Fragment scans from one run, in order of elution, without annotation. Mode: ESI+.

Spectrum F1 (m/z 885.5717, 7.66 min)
[
885.5731 (100)
]

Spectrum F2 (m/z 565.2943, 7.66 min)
[
337.1637 (1)
395.1673 (1)
435.1967 (1)
463.2706 (1)
489.2810 (1)
505.2771 (2)
505.3363 (3)
507.2917 (42)
519.2899 (4)
545.2610 (2)
546.2732 (1)
547.2864 (53)
563.3757 (57)
565.2932 (100)
]

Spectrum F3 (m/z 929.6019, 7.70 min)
[
929.6003 (100)
]

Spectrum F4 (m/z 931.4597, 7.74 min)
[
128.0645 (3)
133.0860 (8)
165.1096 (2)
177.1131 (2)
207.1384 (3)
227.0907 (12)
271.1167 (4)
315.1443 (4)
445.2192 (8)
451.1938 (5)
503.2627 (12)
509.2343 (5)
689.3478 (7)
719.2257 (2)
913.4532 (22)
914.4559 (10)
929.6035 (66)
931.4640 (100)
]

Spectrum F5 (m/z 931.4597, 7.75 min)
[
445.2184 (7)
503.2598 (4)
689.3506 (5)
869.4652 (5)
870.4673 (2)
873.4448 (12)
874.4468 (5)
877.4298 (2)
887.4788 (5)
888.4781 (2)
895.4436 (24)
896.4468 (12)
913.4555 (100)
914.4587 (46)
929.6008 (50)
]

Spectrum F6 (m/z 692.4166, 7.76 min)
[
447.2520 (1)
479.2456 (4)
563.3818 (3)
619.3949 (2)
621.3804 (100)
622.3840 (23)
635.3961 (13)
636.4001 (3)
647.3828 (1)
659.4363 (8)
673.3877 (2)
675.3464 (1)
675.3992 (2)
676.3757 (1)
677.4440 (3)
692.4229 (1)
]

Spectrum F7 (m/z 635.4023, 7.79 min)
[
445.2771 (1)
561.3604 (31)
562.3631 (9)
563.3756 (100)
564.3804 (2)
573.3641 (2)
575.3776 (4)
576.3844 (1)
577.3315 (2)
589.3939 (2)
599.3827 (4)
600.3831 (2)
607.3488 (2)
615.3795 (2)
617.2883 (2)
617.4055 (3)
633.3815 (2)
635.3960 (32)
]

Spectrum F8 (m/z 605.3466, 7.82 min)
[
433.2367 (4)
503.2969 (4)
545.3734 (10)
547.3851 (4)
557.3087 (13)
558.3134 (5)
559.3226 (100)
560.3252 (42)
561.3398 (12)
569.3287 (6)
575.3178 (51)
576.3224 (18)
577.3242 (5)
585.2981 (21)
586.3093 (10)
587.3358 (26)
603.3074 (79)
603.3768 (12)
]

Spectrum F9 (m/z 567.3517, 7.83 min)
[
70.0649 (3)
115.0864 (70)
116.0898 (5)
172.1080 (12)
223.0746 (11)
240.1010 (26)
241.1047 (3)
280.0959 (3)
297.1222 (7)
326.2689 (3)
440.3477 (4)
530.3243 (3)
547.3553 (4)
548.3392 (5)
564.3846 (4)
565.2986 (19)
565.3542 (17)
567.3517 (100)
]

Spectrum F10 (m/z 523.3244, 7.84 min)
[
89.0593 (1)
101.0595 (1)
103.0387 (1)
123.0417 (1)
123.0802 (1)
133.0855 (1)
181.0836 (1)
217.1057 (1)
237.1102 (1)
251.1253 (1)
279.1570 (1)
295.1505 (1)
351.1764 (1)
503.2564 (1)
505.3182 (1)
520.8267 (1)
521.2739 (20)
523.3248 (100)
]

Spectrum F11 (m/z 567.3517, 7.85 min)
[
240.1008 (1)
440.3484 (4)
441.3521 (2)
465.2457 (4)
507.2917 (11)
508.2932 (2)
530.3277 (1)
535.1971 (2)
547.2822 (10)
547.3668 (3)
548.2735 (2)
548.3624 (2)
549.3536 (2)
564.3809 (3)
565.3102 (5)
567.3517 (100)
]

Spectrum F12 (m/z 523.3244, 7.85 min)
[
349.2369 (1)
351.1420 (2)
381.1858 (1)
393.2221 (1)
421.2168 (2)
433.2932 (1)
459.3036 (1)
463.2647 (13)
464.2684 (2)
465.2832 (1)
475.2652 (16)
476.2676 (2)
503.2568 (19)
504.2581 (4)
505.2476 (1)
505.3196 (2)
521.2601 (10)
523.3248 (100)
]

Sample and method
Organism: Ostreopsis
Instrument: LTQ Orbitrap Elite
Run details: method: HCD 25 fragmentation; extract: PPL solid phase extraction at pH 8; material: culture supernatant
Dataset: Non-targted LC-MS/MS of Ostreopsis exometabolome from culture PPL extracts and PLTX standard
